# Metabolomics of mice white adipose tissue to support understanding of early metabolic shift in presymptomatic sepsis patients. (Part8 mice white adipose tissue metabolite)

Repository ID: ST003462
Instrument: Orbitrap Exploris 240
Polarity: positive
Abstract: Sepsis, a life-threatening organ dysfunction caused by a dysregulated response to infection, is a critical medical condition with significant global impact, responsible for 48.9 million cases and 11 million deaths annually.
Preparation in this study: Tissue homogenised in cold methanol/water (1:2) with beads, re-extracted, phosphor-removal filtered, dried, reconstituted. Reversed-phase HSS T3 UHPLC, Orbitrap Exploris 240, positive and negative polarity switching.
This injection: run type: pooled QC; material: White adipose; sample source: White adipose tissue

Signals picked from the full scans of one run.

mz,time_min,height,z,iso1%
146.060,6.16,2.5e5,-,-
282.170,6.16,2.0e5,-,-
435.271,6.16,2.0e5,-,-
877.434,6.16,1.5e5,2,100
352.187,6.16,1.5e5,-,-
302.207,6.16,1.3e5,-,-
141.091,6.16,1.2e5,-,-
508.272,6.16,1.1e5,-,-
685.394,6.16,1.1e5,-,-
229.155,6.17,5.7e5,1,13
368.229,6.17,5.6e5,-,-
387.272,6.17,5.2e5,-,-
302.219,6.17,4.6e5,-,-
295.165,6.17,3.1e5,-,-
445.636,6.17,2.7e5,3,76
721.409,6.17,1.9e5,-,-
387.296,6.17,1.4e5,-,-
179.128,6.17,1.4e5,-,-
184.144,6.17,9.3e4,-,-
532.061,6.18,8.1e5,-,-
612.665,6.18,6.9e5,3,83
574.617,6.18,4.2e5,3,105
546.609,6.18,3.5e5,3,66
156.180,6.18,3.3e5,-,-
726.051,6.18,2.4e5,3,86
827.407,6.18,2.0e5,3,120
545.040,6.18,2.0e5,-,-
163.977,6.18,2.0e5,-,-
247.165,6.18,1.7e5,-,-
715.738,6.18,1.7e5,3,81
667.950,6.18,1.0e5,-,-
209.138,6.19,4.1e5,-,-
144.065,6.19,1.9e5,-,-
192.069,6.19,1.9e5,-,-
185.128,6.19,1.5e5,-,-
332.128,6.19,1.1e5,-,-
177.076,6.19,9.7e4,-,-
128.071,6.19,7.6e4,-,-
410.719,6.20,6.3e5,2,39
546.036,6.20,3.5e5,-,-
166.086,6.20,3.3e5,-,-
546.179,6.20,2.8e5,-,-
296.158,6.20,2.4e5,-,-
472.769,6.20,2.3e5,2,56
764.449,6.20,2.3e5,-,-
274.176,6.20,2.3e5,-,-
547.895,6.20,2.1e5,-,-
639.712,6.20,1.9e5,-,-
545.894,6.20,1.7e5,-,-
374.872,6.20,1.6e5,-,-
289.116,6.20,1.4e5,-,-
542.319,6.20,1.2e5,-,-
259.106,6.20,1.0e5,-,-
639.211,6.21,6.7e5,3,72
639.378,6.21,5.6e5,-,-
548.182,6.21,4.9e5,-,-
636.875,6.21,4.5e5,3,68
457.254,6.21,4.4e5,3,86
569.312,6.21,4.4e5,2,75
637.042,6.21,4.4e5,-,-
766.851,6.21,3.8e5,-,-
407.265,6.21,3.7e5,-,-
767.052,6.21,3.7e5,-,-
548.039,6.21,3.3e5,-,-
548.325,6.21,3.2e5,-,-
764.248,6.21,3.0e5,-,-
449.795,6.21,2.9e5,-,-
767.252,6.21,2.7e5,-,-
639.043,6.21,2.6e5,-,-
171.115,6.21,2.5e5,-,-
764.048,6.21,2.3e5,-,-
479.785,6.21,2.3e5,-,-
636.708,6.21,2.2e5,-,-
958.562,6.21,2.0e5,-,-
305.157,6.21,1.9e5,-,-
958.311,6.21,1.7e5,2,64
373.245,6.21,1.7e5,-,-
637.375,6.21,1.7e5,-,-
669.709,6.21,1.6e5,-,-
766.650,6.21,1.5e5,-,-
764.651,6.21,1.5e5,-,-
478.158,6.21,1.4e5,-,-
477.908,6.21,1.4e5,-,-
767.453,6.21,1.4e5,-,-
546.466,6.21,1.3e5,-,-
371.716,6.21,1.2e5,-,-
955.057,6.21,1.1e5,-,-
332.182,6.21,1.1e5,-,-
548.612,6.21,9.0e4,-,-
394.197,6.22,3.7e5,-,-
472.240,6.22,2.9e5,-,-
593.345,6.22,2.4e5,3,138
374.238,6.22,2.3e5,-,-
546.322,6.22,2.3e5,-,-
73.065,6.22,1.8e5,-,-
548.468,6.22,1.8e5,-,-
357.212,6.22,1.7e5,-,-
550.184,6.22,1.7e5,-,-
550.041,6.22,1.7e5,-,-
479.660,6.22,1.7e5,-,-
173.081,6.22,1.5e5,-,-
769.653,6.22,1.3e5,-,-
479.910,6.22,1.3e5,-,-
641.714,6.22,1.3e5,-,-
109.101,6.22,1.3e5,-,-
769.855,6.22,1.0e5,-,-
641.547,6.22,9.3e4,3,150
479.534,6.22,8.6e4,2,89
333.300,6.22,7.1e4,-,-
534.813,6.23,8.5e5,2,79
712.748,6.23,5.4e5,3,131
535.565,6.23,2.6e5,-,-
549.986,6.23,2.4e5,3,97
481.411,6.23,1.9e5,-,-
432.280,6.23,1.7e5,-,-
428.052,6.23,1.4e5,-,-
549.898,6.23,1.1e5,-,-
428.453,6.23,1.0e5,-,-
481.537,6.23,9.1e4,-,-
506.279,6.23,8.3e4,-,-
481.662,6.23,8.0e4,-,-
576.369,6.23,7.0e4,2,79
500.356,6.24,4.3e5,-,-
250.681,6.24,2.6e5,-,-
451.266,6.24,1.5e5,-,-
312.153,6.24,1.4e5,-,-
580.932,6.24,1.3e5,-,-
722.414,6.24,9.6e4,-,-
147.076,6.24,9.5e4,-,-
652.870,6.24,9.0e4,-,-
304.187,6.24,8.9e4,-,-
277.118,6.25,5.2e5,-,-
295.129,6.25,4.3e5,-,-
372.186,6.25,3.2e5,-,-
508.272,6.27,3.7e5,3,81
187.144,6.27,1.7e5,-,-
170.118,6.27,1.2e5,-,-
133.076,6.28,4.7e5,-,-
209.138,6.28,4.6e5,-,-
281.113,6.28,3.1e5,-,-
97.065,6.28,9.9e4,-,-
892.503,6.28,7.5e4,-,-
69.070,6.28,7.2e4,-,-
605.330,6.28,7.0e4,-,-
359.229,6.29,3.9e5,-,-
577.770,6.29,3.1e5,2,58
263.141,6.29,2.6e5,-,-
381.211,6.29,1.4e5,-,-
320.164,6.29,1.3e5,-,-
798.412,6.29,7.9e4,-,-
122.096,6.30,3.6e5,-,-
709.356,6.30,1.5e5,2,69
561.000,6.30,9.9e4,-,-
683.366,6.30,9.9e4,-,-
183.050,6.30,9.5e4,-,-
197.066,6.30,9.2e4,-,-
165.040,6.30,7.5e4,-,-
358.207,6.31,7.9e5,1,13
294.861,6.31,3.7e5,3,63
227.175,6.31,3.0e5,1,14
330.212,6.31,2.0e5,-,-
302.207,6.31,2.0e5,-,-
341.181,6.31,1.6e5,-,-
950.491,6.31,1.6e5,-,-
551.280,6.31,1.3e5,-,-
213.160,6.31,1.3e5,-,-
520.964,6.31,1.2e5,-,-
513.249,6.32,7.4e5,2,53
253.152,6.32,5.8e5,-,-
217.155,6.32,5.6e5,-,-
554.312,6.32,3.7e5,3,99
169.086,6.32,3.0e5,-,-
72.081,6.32,2.3e5,-,-
792.244,6.32,1.8e5,-,-
950.091,6.32,1.7e5,-,-
673.039,6.32,1.6e5,3,131
584.333,6.32,1.4e5,-,-
465.229,6.32,1.4e5,2,56
409.208,6.32,1.2e5,-,-
204.123,6.32,1.2e5,-,-
794.413,6.33,4.0e5,-,-
183.102,6.33,3.9e5,-,-
953.294,6.33,2.9e5,-,-
794.247,6.33,2.7e5,3,119
295.165,6.33,2.6e5,-,-
794.748,6.33,2.0e5,-,-
953.094,6.33,1.9e5,-,-
578.774,6.33,1.3e5,-,-
199.144,6.33,1.3e5,-,-
380.218,6.33,1.3e5,-,-
388.233,6.33,1.3e5,-,-
460.313,6.33,1.3e5,-,-
468.287,6.33,1.2e5,-,-
187.097,6.33,1.2e5,-,-
540.029,6.33,1.1e5,3,77
284.170,6.33,1.1e5,-,-
165.091,6.33,1.0e5,-,-
266.147,6.33,9.1e4,-,-
953.695,6.33,9.0e4,-,-
158.096,6.33,8.9e4,-,-
152.020,6.33,7.4e4,-,-
223.094,6.33,7.0e4,-,-
569.976,6.35,4.9e5,3,93
278.186,6.35,4.8e5,2,34
259.105,6.35,3.0e5,-,-
269.095,6.35,2.1e5,-,-
239.137,6.35,1.8e5,-,-
953.494,6.35,1.5e5,-,-
952.894,6.35,1.4e5,-,-
111.092,6.35,1.3e5,-,-
685.648,6.35,8.8e4,-,-
573.814,6.36,3.2e5,1,23
726.895,6.36,2.6e5,2,85
418.265,6.36,2.4e5,-,-
172.133,6.36,2.1e5,-,-
450.614,6.36,2.0e5,3,78
763.956,6.36,1.8e5,2,57
597.856,6.36,1.6e5,-,-
671.641,6.36,1.4e5,-,-
696.372,6.36,1.2e5,1,55
583.735,6.36,1.2e5,-,-
725.913,6.36,1.2e5,-,-
653.939,6.36,1.1e5,-,-
456.744,6.36,1.1e5,2,45
393.213,6.36,1.0e5,-,-
689.852,6.36,1.0e5,-,-
728.918,6.36,9.0e4,-,-
503.325,6.37,5.8e5,1,26
597.355,6.37,5.0e5,-,-
597.104,6.37,3.8e5,2,82
252.166,6.37,3.4e5,2,28
577.298,6.37,2.2e5,-,-
795.803,6.37,2.1e5,3,181
156.138,6.37,2.1e5,-,-
436.237,6.37,1.1e5,-,-
583.535,6.37,9.8e4,-,-
398.194,6.37,9.7e4,-,-
697.041,6.37,8.9e4,3,77
149.023,6.37,8.4e4,-,-
265.155,6.38,5.4e5,-,-
416.228,6.38,4.1e5,1,30
461.926,6.38,2.6e5,3,76
654.786,6.38,2.2e5,-,-
225.110,6.38,1.1e5,-,-
665.379,6.38,1.0e5,3,103
395.727,6.38,8.1e4,-,-
634.315,6.39,5.5e5,3,80
188.152,6.39,5.3e5,-,-
395.750,6.39,5.1e5,2,40
253.164,6.39,5.0e5,-,-
632.304,6.39,4.7e5,1,33
416.213,6.39,2.8e5,-,-
360.729,6.39,2.2e5,-,-
333.156,6.39,2.2e5,-,-
393.745,6.39,2.0e5,-,-
433.225,6.39,1.9e5,-,-
329.150,6.39,1.8e5,-,-
128.131,6.39,1.2e5,-,-
419.775,6.40,2.1e5,-,-
379.221,6.40,1.9e5,-,-
102.091,6.40,1.5e5,-,-
698.382,6.40,8.2e4,-,-
574.649,6.41,4.2e5,3,88
657.887,6.41,2.7e5,-,-
487.267,6.41,2.5e5,-,-
657.636,6.41,1.9e5,2,112
202.084,6.41,1.9e5,-,-
163.075,6.41,1.5e5,-,-
278.233,6.41,1.3e5,-,-
756.416,6.41,1.2e5,-,-
454.769,6.41,7.2e4,-,-
614.664,6.42,3.2e5,-,-
302.207,6.42,2.4e5,-,-
306.145,6.42,2.1e5,-,-
317.093,6.42,1.9e5,-,-
615.333,6.42,1.8e5,-,-
324.189,6.42,1.6e5,-,-
740.099,6.42,1.5e5,3,108
729.414,6.42,1.5e5,-,-
211.144,6.42,1.0e5,-,-
130.963,6.42,8.8e4,-,-
645.619,6.42,8.4e4,-,-
742.374,6.42,8.0e4,-,-
461.577,6.42,7.1e4,-,-
559.314,6.44,6.6e5,3,104
346.216,6.44,3.8e5,-,-
358.222,6.44,3.6e5,-,-
805.473,6.44,1.8e5,2,78
703.128,6.44,1.6e5,-,-
691.863,6.44,1.6e5,2,66
702.877,6.44,1.3e5,2,127
638.987,6.44,1.1e5,-,-
430.209,6.44,1.0e5,-,-
366.202,6.44,8.0e4,-,-
767.947,6.45,8.7e5,2,85
81.070,6.45,3.4e5,-,-
672.010,6.45,2.7e5,3,110
129.055,6.45,2.3e5,-,-
105.033,6.45,2.0e5,-,-
127.075,6.45,2.0e5,-,-
728.698,6.45,1.9e5,-,-
374.239,6.45,1.6e5,-,-
109.065,6.45,1.2e5,-,-
515.282,6.45,8.4e4,-,-
104.071,6.46,6.1e5,-,-
830.424,6.46,6.0e5,2,53
432.990,6.46,4.8e5,-,-
830.675,6.46,4.5e5,-,-
432.739,6.46,4.4e5,-,-
202.180,6.46,4.2e5,-,-
156.102,6.46,2.9e5,-,-
550.333,6.46,2.8e5,2,53
830.171,6.46,2.3e5,-,-
633.354,6.46,1.5e5,-,-
216.123,6.46,1.4e5,-,-
609.332,6.46,1.4e5,-,-
316.223,6.46,1.4e5,-,-
664.341,6.46,1.3e5,-,-
664.539,6.46,1.2e5,-,-
462.291,6.46,1.1e5,-,-
188.128,6.46,1.0e5,-,-
139.075,6.46,8.5e4,-,-
174.112,6.46,8.0e4,-,-
72.044,6.46,7.1e4,-,-
583.377,6.47,5.7e5,2,68
733.902,6.47,5.0e5,2,75
421.256,6.47,4.5e5,-,-
389.588,6.47,2.7e5,3,37
744.894,6.47,1.4e5,-,-
848.433,6.47,1.0e5,-,-
651.360,6.47,7.8e4,-,-
117.070,6.48,8.5e5,-,-
371.227,6.48,6.2e5,-,-
276.134,6.48,4.6e5,-,-
658.360,6.48,2.9e5,2,62
611.990,6.48,1.9e5,-,-
328.197,6.48,1.8e5,-,-
650.359,6.48,1.7e5,3,134
460.239,6.48,1.6e5,-,-
359.229,6.48,1.6e5,-,-
564.316,6.48,1.1e5,-,-
222.149,6.48,9.7e4,-,-
83.060,6.48,7.5e4,-,-
205.083,6.49,8.7e5,1,12
573.817,6.49,6.0e5,2,63
450.761,6.49,2.5e5,-,-
455.735,6.49,1.9e5,-,-
624.343,6.49,1.4e5,-,-
576.308,6.49,1.4e5,-,-
734.311,6.49,7.5e4,-,-
430.244,6.50,7.2e5,-,-
472.324,6.50,5.9e5,-,-
559.672,6.50,3.3e5,3,86
158.118,6.50,1.4e5,-,-
420.006,6.50,1.4e5,-,-
734.197,6.50,1.1e5,-,-
611.801,6.50,9.5e4,-,-
179.128,6.50,9.1e4,-,-
586.831,6.51,7.4e5,2,57
145.086,6.51,3.9e5,-,-
646.034,6.51,3.4e5,3,85
185.078,6.51,3.0e5,-,-
683.854,6.51,2.8e5,2,82
249.157,6.51,9.6e4,-,-
200.128,6.51,7.8e4,-,-
285.124,6.51,7.2e4,-,-
446.260,6.52,6.9e5,1,19
387.260,6.52,5.0e5,-,-
243.170,6.52,4.3e5,-,-
287.137,6.52,3.9e5,-,-
414.249,6.52,3.4e5,-,-
401.287,6.52,2.5e5,-,-
665.290,6.52,2.2e5,2,75
166.086,6.52,1.8e5,-,-
666.430,6.52,1.4e5,-,-
657.677,6.52,1.3e5,3,107
160.133,6.52,1.2e5,-,-
409.242,6.52,1.2e5,-,-
625.338,6.52,8.7e4,-,-
191.128,6.52,8.4e4,-,-
174.149,6.53,6.2e5,-,-
297.127,6.53,3.5e5,-,-
334.177,6.53,2.4e5,-,-
791.147,6.53,2.3e5,-,-
636.358,6.53,2.2e5,3,78
297.191,6.53,1.7e5,-,-
99.044,6.53,1.3e5,-,-
154.123,6.53,1.1e5,-,-
506.318,6.53,9.4e4,-,-
673.355,6.53,7.2e4,-,-
491.286,6.53,7.1e4,-,-
141.102,6.53,7.0e4,-,-
702.373,6.55,5.7e5,2,79
791.648,6.55,4.7e5,-,-
791.398,6.55,4.6e5,2,64
195.088,6.55,2.4e5,-,-
601.288,6.55,2.2e5,-,-
787.912,6.55,2.0e5,2,108
418.265,6.55,1.8e5,-,-
217.107,6.55,1.2e5,-,-
